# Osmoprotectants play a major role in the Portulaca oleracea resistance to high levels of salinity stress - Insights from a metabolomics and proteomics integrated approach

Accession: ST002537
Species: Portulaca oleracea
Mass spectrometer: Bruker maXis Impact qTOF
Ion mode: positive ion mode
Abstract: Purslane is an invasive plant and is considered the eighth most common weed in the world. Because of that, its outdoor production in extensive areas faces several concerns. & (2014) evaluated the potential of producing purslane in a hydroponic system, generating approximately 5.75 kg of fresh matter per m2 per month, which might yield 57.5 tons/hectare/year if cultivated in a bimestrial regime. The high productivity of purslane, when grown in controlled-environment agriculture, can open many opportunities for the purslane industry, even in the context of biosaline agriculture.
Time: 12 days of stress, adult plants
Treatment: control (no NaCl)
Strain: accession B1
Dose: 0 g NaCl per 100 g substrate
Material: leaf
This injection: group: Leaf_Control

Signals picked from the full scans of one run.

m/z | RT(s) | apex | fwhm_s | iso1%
884.5 | 6 | 2.7e3 | 2 | -
975.5 | 6 | 2.7e3 | 3 | -
907.5 | 6 | 2.1e3 | 3 | 74
378.9 | 6 | 1.8e3 | 3 | -
861.8 | 6 | 1.8e3 | 2 | -
135.0 | 6 | 1.6e3 | 4 | -
884.8 | 6 | 1.5e3 | 2 | -
930.2 | 6 | 2.7e3 | 3 | -
840.3 | 6 | 1.5e3 | 2 | -
277.0 | 6 | 1.4e3 | 3 | -
309.1 | 6 | 1.3e3 | 3 | -
930.8 | 7 | 1.5e3 | 2 | -
299.2 | 7 | 1.4e3 | 2 | -
197.0 | 7 | 2.7e3 | 4 | -
424.9 | 7 | 2.0e3 | 4 | -
161.0 | 8 | 1.2e3 | 3 | -
175.0 | 8 | 2.1e3 | 7 | -
218.0 | 11 | 2.0e3 | 34 | -
119.1 | 11 | 1.6e3 | 8 | -
103.1 | 12 | 2.2e3 | 19 | -
160.0 | 13 | 1.8e3 | 14 | -
285.3 | 13 | 1.3e3 | 4 | -
238.0 | 13 | 1.3e3 | 4 | -
119.1 | 21 | 1.5e3 | 4 | -
236.0 | 23 | 1.2e3 | 2 | -
236.0 | 26 | 1.3e3 | 5 | -
160.0 | 28 | 1.7e3 | 9 | -
103.1 | 28 | 2.2e3 | 16 | -
105.0 | 29 | 1.4e3 | 4 | -
236.0 | 32 | 1.4e3 | 7 | -
149.0 | 33 | 2.3e3 | 35 | -
160.0 | 36 | 1.4e3 | 3 | -
285.3 | 40 | 1.2e3 | 2 | -
177.0 | 42 | 2.2e3 | 40 | -
160.0 | 42 | 2.5e3 | 3 | -
205.0 | 42 | 1.3e3 | 1 | -
373.0 | 45 | 2.6e3 | 5 | -
119.6 | 45 | 2.3e3 | 6 | -
431.9 | 45 | 2.2e3 | 3 | -
75.5 | 45 | 2.9e3 | 5 | -
375.0 | 45 | 2.0e3 | 3 | -
413.9 | 45 | 1.8e3 | 5 | -
86.5 | 45 | 2.4e3 | 5 | -
161.1 | 45 | 1.6e3 | 2 | -
308.0 | 45 | 1.6e3 | 3 | -
692.4 | 45 | 1.4e3 | 3 | -
284.0 | 46 | 3.0e3 | 4 | -
613.9 | 46 | 2.4e3 | 4 | -
532.9 | 46 | 2.4e3 | 3 | -
650.4 | 46 | 2.2e3 | 3 | -
649.4 | 46 | 2.2e3 | 3 | -
471.9 | 46 | 2.0e3 | 4 | -
347.0 | 46 | 2.0e3 | 3 | -
487.0 | 46 | 1.9e3 | 4 | -
489.0 | 46 | 1.8e3 | 2 | -
628.9 | 46 | 1.7e3 | 3 | -
192.1 | 46 | 1.7e3 | 3 | -
636.4 | 46 | 1.6e3 | 2 | -
158.1 | 46 | 1.5e3 | 1 | -
376.0 | 46 | 1.4e3 | 3 | -
553.9 | 46 | 1.3e3 | 2 | -
640.4 | 46 | 1.2e3 | 2 | -
612.9 | 46 | 2.9e3 | 4 | -
90.5 | 46 | 2.8e3 | 5 | -
707.4 | 46 | 2.4e3 | 4 | -
614.9 | 46 | 2.4e3 | 2 | -
763.9 | 46 | 2.3e3 | 4 | 77
610.9 | 46 | 2.2e3 | 4 | -
705.9 | 46 | 2.1e3 | 4 | -
534.9 | 46 | 2.1e3 | 3 | -
658.9 | 46 | 2.1e3 | 3 | -
273.0 | 46 | 2.0e3 | 4 | -
471.0 | 46 | 1.9e3 | 3 | -
708.4 | 46 | 1.9e3 | 3 | -
645.9 | 46 | 1.9e3 | 2 | -
812.9 | 46 | 1.8e3 | 3 | -
698.9 | 46 | 1.8e3 | 2 | -
557.9 | 46 | 1.7e3 | 2 | -
289.1 | 46 | 1.7e3 | 4 | -
535.4 | 46 | 1.6e3 | 3 | -
752.9 | 46 | 1.6e3 | 3 | -
377.0 | 46 | 1.6e3 | 2 | -
493.9 | 46 | 1.5e3 | 2 | -
499.9 | 46 | 1.4e3 | 2 | -
297.9 | 46 | 1.4e3 | 3 | -
591.9 | 46 | 1.3e3 | 2 | -
518.9 | 46 | 2.9e3 | 4 | 53
706.4 | 46 | 2.8e3 | 4 | -
282.0 | 46 | 2.7e3 | 4 | -
496.9 | 46 | 2.6e3 | 4 | -
82.0 | 46 | 2.6e3 | 4 | -
753.9 | 46 | 2.3e3 | 3 | -
498.9 | 46 | 2.3e3 | 4 | -
569.4 | 46 | 2.2e3 | 3 | -
868.8 | 46 | 2.2e3 | 3 | -
272.0 | 46 | 2.2e3 | 4 | -
659.9 | 46 | 2.1e3 | 4 | -
870.8 | 46 | 2.0e3 | 3 | -
656.9 | 46 | 1.9e3 | 2 | -
507.4 | 46 | 1.9e3 | 3 | -
650.9 | 46 | 1.8e3 | 4 | -
570.4 | 46 | 1.8e3 | 3 | -
226.0 | 46 | 1.8e3 | 2 | -
568.9 | 46 | 1.8e3 | 3 | -
497.9 | 46 | 1.8e3 | 3 | -
535.9 | 46 | 1.8e3 | 4 | -
592.4 | 46 | 1.8e3 | 2 | -
157.1 | 46 | 1.6e3 | 3 | -
763.4 | 46 | 1.6e3 | 2 | -
199.1 | 46 | 1.6e3 | 4 | -
647.9 | 46 | 1.6e3 | 2 | -
536.4 | 46 | 1.5e3 | 3 | -
635.4 | 46 | 1.5e3 | 3 | -
385.9 | 46 | 1.5e3 | 2 | -
773.9 | 46 | 1.4e3 | 2 | -
727.9 | 46 | 1.4e3 | 2 | -
811.9 | 46 | 1.4e3 | 3 | -
156.1 | 46 | 1.2e3 | 3 | -
265.0 | 47 | 2.9e3 | 5 | -
305.1 | 47 | 2.9e3 | 4 | -
384.9 | 47 | 2.9e3 | 4 | -
649.9 | 47 | 2.7e3 | 4 | -
316.0 | 47 | 2.4e3 | 4 | -
611.9 | 47 | 2.2e3 | 4 | -
648.9 | 47 | 2.2e3 | 4 | -
432.9 | 47 | 2.2e3 | 3 | -
585.9 | 47 | 2.1e3 | 3 | -
446.0 | 47 | 2.1e3 | 3 | -
630.9 | 47 | 2.1e3 | 4 | -
554.4 | 47 | 2.0e3 | 4 | -
869.8 | 47 | 2.0e3 | 3 | -
669.8 | 47 | 2.0e3 | 2 | -
756.9 | 47 | 2.0e3 | 3 | -
507.9 | 47 | 1.9e3 | 3 | -
450.9 | 47 | 1.8e3 | 3 | -
592.9 | 47 | 1.5e3 | 2 | -
671.8 | 47 | 1.5e3 | 3 | -
698.4 | 47 | 1.4e3 | 2 | -
570.9 | 47 | 1.4e3 | 2 | -
869.3 | 47 | 1.3e3 | 1 | -
383.9 | 47 | 2.9e3 | 4 | -
556.9 | 47 | 2.7e3 | 4 | -
193.1 | 47 | 2.1e3 | 4 | -
657.9 | 47 | 2.0e3 | 3 | -
581.9 | 47 | 2.0e3 | 3 | -
506.9 | 47 | 1.9e3 | 3 | -
140.1 | 47 | 1.9e3 | 5 | -
569.9 | 47 | 1.8e3 | 3 | -
545.9 | 47 | 1.8e3 | 4 | -
115.0 | 47 | 1.8e3 | 5 | -
102.0 | 47 | 1.8e3 | 5 | -
488.0 | 47 | 1.7e3 | 2 | -
726.9 | 47 | 1.6e3 | 2 | -
249.9 | 47 | 1.6e3 | 3 | -
629.9 | 47 | 1.6e3 | 2 | -
651.4 | 47 | 1.5e3 | 2 | -
762.9 | 47 | 1.4e3 | 4 | -
693.9 | 47 | 1.4e3 | 2 | -
754.4 | 47 | 1.2e3 | 3 | -
292.0 | 47 | 3.0e3 | 4 | -
273.0 | 47 | 2.8e3 | 4 | -
375.0 | 47 | 2.8e3 | 2 | -
487.0 | 47 | 2.8e3 | 2 | -
151.0 | 47 | 2.8e3 | 5 | -
707.9 | 47 | 2.4e3 | 4 | -
585.4 | 47 | 2.3e3 | 4 | -
670.8 | 47 | 1.7e3 | 2 | -
634.9 | 47 | 1.6e3 | 3 | -
95.1 | 47 | 1.5e3 | 4 | -
137.0 | 47 | 1.5e3 | 2 | -
424.0 | 47 | 1.4e3 | 3 | -
867.8 | 47 | 1.4e3 | 3 | -
136.1 | 47 | 1.3e3 | 4 | -
158.0 | 48 | 2.7e3 | 5 | -
291.0 | 48 | 2.1e3 | 3 | -
176.0 | 48 | 1.9e3 | 5 | -
472.9 | 48 | 1.8e3 | 4 | -
231.9 | 48 | 1.8e3 | 3 | -
293.0 | 48 | 1.5e3 | 3 | -
94.0 | 48 | 1.6e3 | 5 | -
159.0 | 48 | 3.0e3 | 7 | -
109.6 | 49 | 1.6e3 | 6 | -
142.0 | 49 | 2.7e3 | 8 | -
160.0 | 49 | 1.5e3 | 3 | -
350.9 | 50 | 2.1e3 | 1 | -
238.9 | 50 | 1.8e3 | 1 | -
488.8 | 51 | 2.1e3 | 2 | -
472.8 | 51 | 2.5e3 | 1 | -
177.0 | 53 | 1.5e3 | 3 | -
221.0 | 53 | 1.2e3 | 3 | -
218.0 | 53 | 1.4e3 | 2 | -
179.0 | 54 | 2.9e3 | 5 | -
295.0 | 55 | 1.5e3 | 1 | -
399.0 | 55 | 2.5e3 | 2 | -
301.0 | 55 | 2.4e3 | 2 | -
106.0 | 55 | 2.1e3 | 1 | -
116.0 | 56 | 2.5e3 | 2 | -
343.1 | 56 | 1.9e3 | 2 | -
232.0 | 56 | 1.9e3 | 2 | -
543.8 | 57 | 1.6e3 | 2 | -
